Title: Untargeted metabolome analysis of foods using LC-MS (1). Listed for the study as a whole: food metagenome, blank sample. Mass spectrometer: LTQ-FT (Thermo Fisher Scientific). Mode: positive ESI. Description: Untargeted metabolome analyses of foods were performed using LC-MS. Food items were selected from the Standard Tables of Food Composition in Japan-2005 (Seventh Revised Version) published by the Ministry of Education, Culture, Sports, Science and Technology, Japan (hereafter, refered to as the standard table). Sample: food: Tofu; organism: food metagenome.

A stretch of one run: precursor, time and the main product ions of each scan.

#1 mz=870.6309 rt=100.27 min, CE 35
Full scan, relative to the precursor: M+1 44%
699.5847 100
811.5245 94
543.5771 93
561.5824 75
575.4805 55
601.6164 54
559.5648 53
491.4304 39
360.4169 37
827.7085 36
545.7476 33
541.4643 30
597.1888 29
799.6649 26
853.7410 24
563.4583 23
507.7024 23
577.4965 22
683.3658 20
369.3777 19
382.1315 19
834.4017 18
527.5475 18
694.5047 17
293.1696 17
822.1153 17
685.3920 17
734.6171 16

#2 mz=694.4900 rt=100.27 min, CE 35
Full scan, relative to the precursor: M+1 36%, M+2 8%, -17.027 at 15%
663.3434 100
627.5314 10
607.4659 8
609.6006 4

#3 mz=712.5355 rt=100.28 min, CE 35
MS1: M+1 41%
546.4503 100
547.3576 69
464.3948 34
629.4785 24
463.3334 24
507.4590 23
545.5753 23
529.5577 19
528.5335 18
646.7559 14
465.3768 12
628.6295 12
446.2789 12
564.2825 10
351.1687 10
527.6266 9
647.6337 9
611.6093 8
352.2249 7
565.2693 7
353.3225 7
505.1959 7
696.6531 6
447.3448 5
323.3062 5
695.5588 5
462.7205 5
455.5496 4

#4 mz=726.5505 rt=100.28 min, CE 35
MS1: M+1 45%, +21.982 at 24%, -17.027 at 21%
545.4774 100
463.4406 39
527.5665 24
708.5514 16
351.2460 14
577.5705 14
563.3638 14
627.4225 11
505.4518 11
445.4280 10
659.5855 10
269.3328 9
423.3842 9
576.9703 8
431.4492 7
645.2054 7
453.4807 7
435.3167 7
641.5018 6
673.3636 6
277.2734 6
519.6605 6
707.8810 5
517.4720 5
662.3817 5
676.5171 5

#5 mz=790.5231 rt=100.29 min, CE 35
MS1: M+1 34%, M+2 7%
772.4105 100
754.4248 77
632.3428 31
631.7065 27
654.4805 25
672.3674 17
614.4317 16
491.5355 14
773.4454 10
736.2255 9
771.8068 7
655.3447 4

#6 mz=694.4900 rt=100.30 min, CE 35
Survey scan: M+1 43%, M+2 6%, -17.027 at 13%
663.3497 100
627.5146 9
607.3802 8
609.6110 6

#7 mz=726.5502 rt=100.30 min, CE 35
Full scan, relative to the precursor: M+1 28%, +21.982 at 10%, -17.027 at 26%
545.4930 100
463.2579 59
627.5416 40
708.6175 35
527.6161 25
351.3321 25
365.3389 18
660.1214 17
473.1816 17
505.4150 16
453.4918 15
638.9099 15
563.5174 15
645.5821 14
651.5366 14
445.3929 13
383.3868 12
447.4025 12
367.3312 9
614.4061 9
577.5883 9
295.2642 8
677.1359 8
431.3782 8
403.3402 8
451.3087 8
666.6475 8
526.7534 7

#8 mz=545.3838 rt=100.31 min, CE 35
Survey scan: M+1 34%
527.4305 100
471.4132 19
453.4584 16
431.2297 6
489.4551 6
277.2183 6
417.4266 5

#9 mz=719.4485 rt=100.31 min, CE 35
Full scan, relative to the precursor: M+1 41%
701.3616 100
700.4125 90
593.4120 43
656.7061 32
506.3185 31
547.3837 27
603.4523 27
651.0971 26
589.4927 24
505.4828 22
263.2650 21
577.5562 21
391.2347 20
591.4200 19
637.8369 15
638.5403 14
683.4329 14
527.7921 12
389.3418 12
407.3585 11
426.3955 11
535.7111 11
443.1846 11
658.4542 10
641.2421 9
336.2012 9
655.5920 9
578.3455 9

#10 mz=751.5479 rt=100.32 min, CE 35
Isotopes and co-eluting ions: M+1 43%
610.5107 100
733.5352 81
357.3647 31
565.2447 29
311.0812 26
609.3901 24
715.6645 24
449.0289 23
595.5842 23
441.4941 21
605.6703 19
621.8240 19
284.9431 16
505.2927 14
638.3317 14
705.3123 14
577.4658 13
615.9524 13
581.1772 13
352.3735 13
333.2117 13
685.6639 12
558.2672 11
501.4822 11
345.4287 10
633.6780 10
716.5830 9
387.2764 8

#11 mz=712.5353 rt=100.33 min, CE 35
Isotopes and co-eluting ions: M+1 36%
545.4385 100
463.3408 43
527.4957 24
546.4402 16
563.3329 15
627.4733 14
351.2971 12
445.3936 11
645.5379 11
269.3056 7
431.3591 6
529.5527 5
464.3946 5
435.4210 4
417.4028 4
453.4650 4

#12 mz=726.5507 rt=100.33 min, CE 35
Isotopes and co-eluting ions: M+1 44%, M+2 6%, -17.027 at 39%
545.4407 100
463.4448 50
527.4274 25
563.4335 21
351.2996 20
708.5319 17
627.5392 16
659.4229 15
691.5555 14
277.2475 12
609.5662 12
431.2642 11
577.3834 10
471.4939 10
529.4315 10
505.5247 9
677.5670 9
645.5529 8
517.5635 8
559.5184 8
365.4370 8
383.4030 8
690.4919 6
509.3359 6
537.2551 6
707.4341 6
663.4126 5
521.3853 5

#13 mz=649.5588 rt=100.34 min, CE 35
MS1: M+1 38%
575.6100 100
369.2823 33
367.4164 33
593.3759 32
631.4708 28
245.2479 15
323.3140 14
603.3516 11
397.1377 10
351.3875 8
525.4203 8
449.5372 7
319.3657 7
545.3160 6
297.0963 6
325.7125 6
613.5295 6
527.6340 5
453.4612 5
632.3789 5
485.7525 5
600.2263 5
622.6361 5
396.3225 5
352.8218 5
263.2438 5
405.3715 4
523.4396 4

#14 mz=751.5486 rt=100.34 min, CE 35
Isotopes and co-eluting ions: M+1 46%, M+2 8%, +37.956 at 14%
610.3033 100
615.4739 62
579.4705 52
415.7152 51
638.8259 40
733.4254 38
702.2524 37
524.4209 36
445.3907 36
549.5424 25
432.9564 25
447.1936 25
270.7545 24
317.0207 23
337.0693 21
732.6879 21
443.3281 20
408.3999 19
535.3948 18
507.0140 18
691.3293 18
399.3914 18
677.6238 18
548.2090 17
260.9589 16
346.2159 15
705.2106 15
523.3721 14

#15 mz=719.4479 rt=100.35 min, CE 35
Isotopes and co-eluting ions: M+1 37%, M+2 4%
700.6419 100
701.5694 78
367.3191 31
605.4412 28
546.4933 26
405.9858 23
682.6002 22
670.6021 19
545.4852 19
505.8220 18
637.5255 17
407.2627 16
424.0831 16
430.3030 16
577.4886 15
547.6207 15
588.3704 15
425.2060 13
631.3493 13
659.0722 12
675.5295 12
702.5342 12
589.3699 12
703.9377 11
574.0809 11
643.9902 11
531.4383 10
660.1291 10

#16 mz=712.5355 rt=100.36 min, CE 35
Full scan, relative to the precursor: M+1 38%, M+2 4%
546.4937 100
545.3852 97
463.2760 57
464.2833 30
527.4011 25
351.4034 23
528.4925 20
646.4855 20
627.5494 18
563.5349 17
645.4190 14
695.3596 14
564.5292 14
628.4803 12
445.3401 11
352.3416 10
530.3657 7
501.6021 6
429.2485 6
511.4490 6
446.3856 6
678.3962 6
489.4881 5
227.1747 5
431.3002 5
472.4789 5
515.5524 5
505.3152 5

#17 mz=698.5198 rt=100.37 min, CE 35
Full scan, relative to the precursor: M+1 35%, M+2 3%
682.5443 100
683.3431 95
681.4877 44
571.5414 43
601.4466 43
389.2994 40
587.4904 37
407.4321 35
406.3734 29
527.3954 29
528.5027 25
447.1732 25
573.3476 24
436.3188 22
444.4460 21
563.3845 21
474.4000 21
664.4131 21
585.4696 19
560.4480 17
602.6946 17
673.4025 17
655.8195 17
665.2594 16
551.5463 16
546.2983 15
454.7856 15
401.0558 15

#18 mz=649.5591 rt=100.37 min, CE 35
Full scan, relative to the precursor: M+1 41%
575.7346 100
631.6035 77
367.2145 44
369.2623 39
351.2486 21
614.7996 15
613.6718 14
593.3284 14
262.9435 9
473.3918 8
491.7456 8
339.3797 7
563.8085 7
555.5626 6
357.3719 6
446.3207 6
333.3003 5
319.2669 5
215.2473 5
417.2397 5
604.0897 4
201.1859 4
397.2833 4
400.9937 4

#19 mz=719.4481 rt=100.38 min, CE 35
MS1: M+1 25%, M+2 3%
700.5889 100
701.6606 54
546.5289 30
702.4719 27
594.5243 23
528.4760 19
651.3499 19
547.6370 16
608.5968 14
545.1826 14
506.3848 14
391.3632 14
425.4702 13
407.3708 12
605.0103 11
435.4097 11
683.2389 10
347.1066 10
382.2712 10
634.3069 9
684.2667 9
631.5557 9
673.5555 9
562.4196 9
340.2861 8
659.0227 8
675.7850 8
315.1544 8

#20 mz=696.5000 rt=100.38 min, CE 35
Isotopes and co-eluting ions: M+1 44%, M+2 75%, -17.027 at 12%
665.4752 100
664.3586 88
678.3204 24
643.5480 23
661.3436 23
611.6556 12
561.3796 12
660.4493 11
610.9399 10
521.4904 8
629.4846 8
610.1424 7
647.4817 7
625.7779 6
677.4351 6
351.4219 6
608.5097 6
369.7712 5
679.3958 5
496.2409 5
625.0914 4
646.6963 4

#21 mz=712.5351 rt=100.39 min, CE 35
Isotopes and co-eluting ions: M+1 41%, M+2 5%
545.4253 100
463.3413 48
527.4462 22
546.5052 18
627.4411 16
563.3312 13
645.4660 13
351.2711 11
445.3592 10
464.4235 9
269.2705 8
528.4084 7
431.3797 4
628.5888 4
447.3441 4

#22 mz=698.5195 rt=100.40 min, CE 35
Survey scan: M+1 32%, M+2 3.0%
683.2783 100
682.0738 73
547.4173 35
573.4797 28
647.3604 26
557.5922 25
389.4570 24
575.4925 19
517.5562 18
527.9045 18
664.8906 18
455.3773 17
645.9669 17
673.0991 16
665.6675 16
673.7303 15
601.5764 14
577.4316 14
423.3483 13
407.4811 12
602.5809 12
391.3542 11
615.4559 11
663.8998 10
272.0995 10
559.2504 10
579.2216 10
600.6425 10

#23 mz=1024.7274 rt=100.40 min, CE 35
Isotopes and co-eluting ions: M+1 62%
715.5950 100
662.2682 76
743.7753 67
681.6412 65
896.5625 63
680.4645 57
1006.5593 56
782.6086 55
927.0728 53
745.4155 52
713.6401 50
700.8386 49
988.2592 47
944.6726 43
960.7356 43
697.6271 41
1007.5396 39
857.5237 36
828.2631 35
699.7262 33
503.2772 32
696.9927 29
784.5055 28
440.9191 28
948.4668 28
491.1852 25
742.5863 22
968.0186 21

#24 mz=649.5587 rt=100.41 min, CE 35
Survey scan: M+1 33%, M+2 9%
575.5053 100
631.5167 76
367.3075 64
603.5425 45
369.2411 41
593.1015 36
351.3618 25
613.5388 20
263.2281 18
309.2276 16
385.4609 13
545.3676 13
618.6628 12
397.1198 11
335.2370 11
245.3078 9
550.7891 8
546.8589 8
499.4050 7
379.7520 7
413.7969 7
565.4113 7
417.4862 7
487.5049 6
564.8000 6
333.8398 5
497.2298 5
449.3786 5

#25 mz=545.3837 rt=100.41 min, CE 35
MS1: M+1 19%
527.4365 100
471.4452 18
453.4841 11
435.3618 8
429.3770 5
277.3034 5
509.5446 5
431.4258 4

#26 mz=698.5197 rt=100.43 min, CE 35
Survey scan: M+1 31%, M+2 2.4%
683.3137 100
682.5046 43
571.4723 35
673.5685 24
615.1183 24
629.4019 23
349.3431 22
561.3478 21
333.2639 20
351.3815 18
665.5592 18
547.4943 17
572.4780 17
647.4315 16
306.2365 16
388.3730 15
575.6478 15
529.4108 14
651.4430 13
419.1946 13
449.1624 12
409.0675 11
573.5170 11
474.3116 11
586.7222 11
552.2693 11
654.3979 10
599.3035 10

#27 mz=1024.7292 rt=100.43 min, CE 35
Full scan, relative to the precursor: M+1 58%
697.6683 100
699.5981 66
981.0632 63
1006.3339 59
698.5106 51
731.5348 51
714.0095 39
1007.3599 38
882.4906 34
548.5616 30
957.8250 29
689.8035 29
810.3306 27
968.4691 27
820.6472 27
687.4236 26
742.6110 26
680.7002 25
489.4952 25
715.6153 24
673.4694 23
700.6354 21
932.8201 19
681.5143 17
967.7666 16
505.2040 15
859.8679 13
712.2976 12

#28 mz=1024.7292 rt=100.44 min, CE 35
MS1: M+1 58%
1007.6559 100
699.6467 97
715.6060 82
681.6080 50
683.6953 47
713.3243 46
731.6674 42
697.5945 35
939.4795 32
810.4536 27
989.4890 27
701.6068 24
759.6288 20
925.5552 17
700.5432 17
696.8320 16
900.4440 16
695.3223 16
581.4304 15
897.6915 15
927.3644 14
512.0632 14
719.4814 14
611.8365 13
718.6500 13
940.1573 12
571.8016 11
757.5072 11

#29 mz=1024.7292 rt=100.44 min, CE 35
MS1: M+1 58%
700.8713 100
715.5557 96
1008.7229 68
714.6750 65
716.2135 60
1007.6108 39
717.6235 35
731.5086 33
697.5680 31
696.8856 30
983.2189 28
682.7518 25
961.0953 25
713.6369 24
732.7524 24
940.8149 23
705.7985 21
491.5182 19
604.5621 19
699.3594 19
617.0214 18
683.6516 17
701.6107 17
762.3982 16
573.5102 14
671.6482 14
900.2765 14
869.4517 14

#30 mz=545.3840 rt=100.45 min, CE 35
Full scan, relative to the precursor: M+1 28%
527.4449 100
453.3684 17
471.5413 15
435.5140 8

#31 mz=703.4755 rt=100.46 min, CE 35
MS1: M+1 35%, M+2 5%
603.4920 100
391.3782 76
589.4641 65
335.2866 49
685.3769 29
604.5471 19
590.4927 11
577.3076 11
686.2890 11
407.2007 8
503.3780 6
489.3134 6
619.6186 6
563.5854 5
675.6399 5

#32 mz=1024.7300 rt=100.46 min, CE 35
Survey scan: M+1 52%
698.5663 100
717.5753 74
699.5238 69
1006.7925 66
681.6003 57
700.7311 52
695.5636 45
715.6987 44
729.3101 42
912.8444 40
806.2660 38
697.8723 36
939.7512 34
605.5820 33
786.4838 28
715.0338 28
903.2267 28
693.4414 28
955.7208 27
675.7698 25
743.7964 21
621.4948 20
950.2888 19
962.9507 19
745.1948 19
988.6394 18
741.4130 17
994.4680 17

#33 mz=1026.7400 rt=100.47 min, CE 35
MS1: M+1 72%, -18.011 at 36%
715.9484 100
697.0453 76
700.5659 66
990.3459 46
683.7285 37
1010.9098 31
1008.8599 31
731.6941 28
872.7625 26
721.6055 25
507.4409 24
701.6735 24
884.2896 24
698.6136 21
321.7093 20
714.6805 20
681.5347 20
914.5415 19
703.8860 18
615.5911 16
702.3806 16
717.7792 14
516.5280 12
714.0510 11
783.2609 10
743.6911 10
986.1028 9
942.1676 8

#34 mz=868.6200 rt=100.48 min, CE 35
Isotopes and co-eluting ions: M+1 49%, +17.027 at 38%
809.5666 100
850.2873 72
783.7490 63
685.5635 58
832.4105 54
732.8054 38
639.3741 33
661.6109 32
557.4349 32
701.5278 31
293.2797 31
851.6227 30
779.8767 28
710.3042 28
640.1351 27
837.6661 25
561.5699 25
507.9445 25
770.3125 25
741.6631 24
581.2953 24
363.3748 22
539.2817 21
601.4733 20
797.9236 19
613.5488 19
754.4416 19
782.2703 19

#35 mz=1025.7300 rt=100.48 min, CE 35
699.7057 100
681.6002 50
713.3868 43
731.4880 43
695.4450 30
939.5748 29
715.5308 29
717.4957 28
1007.6487 22
697.4275 22
513.4967 17
611.7245 16
915.8225 9
775.6122 8
655.3340 8
895.6064 7
603.7069 7
897.6189 7
729.7550 6
440.4889 6
983.0065 6
581.3349 6
854.5752 5
530.3710 5
925.5538 5
599.4581 5
889.4181 5
701.6735 5

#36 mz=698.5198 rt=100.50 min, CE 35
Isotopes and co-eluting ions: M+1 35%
545.4000 100
463.3510 88
663.4965 53
599.5728 34
423.4357 33
645.5541 25
611.4788 22
527.3643 21
526.6564 21
680.6799 20
269.1997 18
679.6755 17
449.4410 17
447.3204 17
563.2878 16
515.4823 16
669.5543 13
367.6601 13
597.5605 11
448.3203 11
445.2913 10
443.5023 9
551.3096 8
333.2510 8
409.1949 8
612.7234 8
468.3606 7
371.1968 7

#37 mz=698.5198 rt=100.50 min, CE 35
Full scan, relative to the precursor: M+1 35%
681.4686 100
546.4987 38
349.3389 35
545.4150 30
464.2917 29
585.4647 27
571.3550 26
664.3812 24
527.5960 23
389.1599 19
601.3185 19
405.2752 17
463.2214 16
575.3467 15
663.2338 14
442.8053 11
569.4791 11
564.6375 11
628.6309 10
573.4838 10
599.5926 10
612.8057 10
317.1859 10
467.5723 10
543.4507 10
350.6553 9
512.3387 9
646.6351 9

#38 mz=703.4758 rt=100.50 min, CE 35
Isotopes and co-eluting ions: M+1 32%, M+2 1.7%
603.4393 100
391.4037 65
589.4539 60
335.3100 40
685.4805 14
604.4887 11
563.4938 8
577.4850 7
590.5612 7
489.3929 6
407.3963 6
351.2816 6
503.4642 5
619.5350 5
686.5276 5

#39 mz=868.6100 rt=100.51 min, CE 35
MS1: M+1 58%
850.4564 100
507.3702 94
543.4790 81
520.9688 60
675.7008 57
574.6604 43
575.4454 41
617.7524 38
783.8551 38
685.6077 38
423.1741 37
801.3478 35
366.8591 31
832.5077 28
595.4635 28
491.2794 28
809.4876 27
522.5107 27
849.7025 23
739.6590 22
274.1779 19
539.6210 19
657.7333 16
461.2717 16
700.6967 15
699.4780 15
565.3932 14
613.5303 13

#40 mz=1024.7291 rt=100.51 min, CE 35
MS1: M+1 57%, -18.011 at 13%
699.9087 100
573.3834 60
449.5181 46
715.4691 46
679.3973 45
629.3376 37
898.2303 37
718.3259 36
701.5071 36
871.2668 35
465.4392 27
669.5866 27
785.7970 26
699.2926 25
493.3008 24
759.1865 23
1007.7766 22
961.9446 22
523.6779 19
815.3376 19
491.2018 16
695.6940 16
331.2182 16
953.3184 15
398.3737 15
744.0142 14
899.5167 10
774.5864 10

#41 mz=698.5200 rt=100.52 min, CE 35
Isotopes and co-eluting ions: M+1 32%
545.4114 100
463.3768 86
679.4352 38
663.4091 28
645.5704 24
680.3824 20
662.2966 17
611.4837 14
527.5654 12
681.5335 12
351.4135 10
630.4809 10
648.2686 10
562.7681 9
469.5083 8
571.6069 8
423.4097 8
644.5123 7
563.4915 6
271.2262 6
573.5258 6
617.6802 6
403.3977 5
613.8012 5
599.5987 5
612.5024 5
517.6598 5
404.9667 5

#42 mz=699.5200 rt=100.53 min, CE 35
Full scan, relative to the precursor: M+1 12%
681.5176 100
545.5681 100
463.2370 86
546.5305 65
680.6722 61
575.4727 58
585.5106 46
573.2906 35
527.5502 34
445.4067 33
628.5875 29
391.3024 29
646.5211 28
405.1926 28
403.2875 25
571.3988 25
631.2866 24
559.3898 24
599.4727 23
333.2964 23
662.7587 22
612.7721 21
389.4747 21
617.6003 18
664.5788 18
495.2950 17
580.8077 16
474.3879 16

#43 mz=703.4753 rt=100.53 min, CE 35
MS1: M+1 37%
603.4974 100
391.2991 61
589.4726 54
335.3495 44
604.6075 16
685.4153 13
590.5388 10
577.5850 9
619.6364 6
503.4579 6

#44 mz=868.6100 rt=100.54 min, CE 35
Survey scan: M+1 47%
809.6224 100
850.8799 47
783.5685 45
801.4252 43
815.5166 38
643.4442 32
850.0599 31
521.2648 27
697.5293 26
832.5158 24
701.2844 24
507.3221 23
575.6728 20
565.7142 19
748.5801 17
489.4070 17
765.5654 15
663.5932 15
797.5609 14
357.7245 14
539.5425 14
542.9639 14
685.6185 13
661.4080 13
430.2781 12
738.2551 12
851.6823 12
523.4658 12

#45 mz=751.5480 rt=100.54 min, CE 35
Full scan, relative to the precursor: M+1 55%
733.4589 100
610.6089 73
732.7618 55
572.4592 44
563.7051 42
705.5732 42
734.1766 40
490.4817 38
689.5635 37
747.6463 37
391.3962 35
547.1980 35
557.6323 32
529.7009 31
605.2897 28
690.2659 25
663.7670 20
631.9715 18
555.3484 17
509.6592 17
681.7687 17
691.4362 17
415.4764 16
539.3518 15
334.0084 15
469.5663 13
589.7311 13
562.4730 12

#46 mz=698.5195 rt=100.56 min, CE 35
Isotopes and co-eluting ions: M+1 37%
545.4545 100
463.4009 63
663.4416 36
679.4099 36
645.1351 33
527.3699 26
680.5383 25
662.5854 21
611.5996 18
666.3832 17
271.1140 16
563.3350 16
585.6884 15
445.4377 14
627.2872 13
599.5270 13
671.4068 12
681.5468 11
423.2296 9
569.3653 8
347.3072 8
407.3547 7
553.4415 7
373.3282 7
630.5235 6
631.4244 6
617.3102 6
391.0345 6

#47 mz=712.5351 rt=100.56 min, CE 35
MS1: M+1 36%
545.4230 100
463.4007 76
527.4985 28
627.5409 26
645.4232 14
445.4321 12
563.4230 12
269.1011 9
351.1807 8
505.4650 8
517.5068 5
609.6039 5
417.4278 4

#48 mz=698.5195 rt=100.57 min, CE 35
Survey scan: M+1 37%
681.5030 100
527.2969 46
545.5154 43
601.2824 38
663.5373 32
546.4752 30
446.5419 28
464.4725 25
575.4775 25
664.5718 24
547.7995 22
586.5587 21
625.4116 20
571.5801 20
646.4499 20
587.5700 18
628.5325 18
349.2013 18
589.5254 17
463.7748 16
511.4914 15
500.4333 14
671.5049 14
613.7131 14
585.5007 14
599.5971 14
650.2294 13
612.5938 13

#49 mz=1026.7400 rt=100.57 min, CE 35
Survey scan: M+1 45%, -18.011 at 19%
700.4756 100
715.6089 99
717.6561 85
716.7227 81
696.5179 49
701.4493 47
699.4383 35
697.5763 35
732.6685 34
695.8451 33
1008.2576 32
698.4778 30
719.7181 29
686.3097 28
599.6003 27
1008.9011 27
981.6980 25
492.8072 24
835.6074 23
884.6720 23
982.5035 22
714.8254 21
730.3574 20
718.6854 20
574.3113 20
720.5020 19
928.7507 19
780.4689 19

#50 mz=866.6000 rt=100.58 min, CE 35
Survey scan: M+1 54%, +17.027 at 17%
849.3285 100
848.6896 48
683.7239 25
712.5692 24
695.0594 22
813.2413 22
805.7018 19
847.7436 18
622.9223 17
796.4832 16
729.8707 16
519.1160 15
809.8799 15
737.8006 14
808.9493 14
659.7850 14
675.3002 14
619.4151 14
567.6700 13
795.2787 13
570.4991 13
721.8659 13
745.5112 13
327.0675 13
641.6379 11
767.7061 11
639.6993 11
807.5320 11

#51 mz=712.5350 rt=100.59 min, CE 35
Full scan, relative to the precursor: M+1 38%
545.4009 100
463.3914 71
527.5632 24
627.4857 21
563.3638 16
445.3876 14
269.2245 13
645.5584 13
351.3433 9
663.4062 9
609.5516 6
383.2845 6
431.4162 6
505.3795 6
367.2823 6
644.6465 5
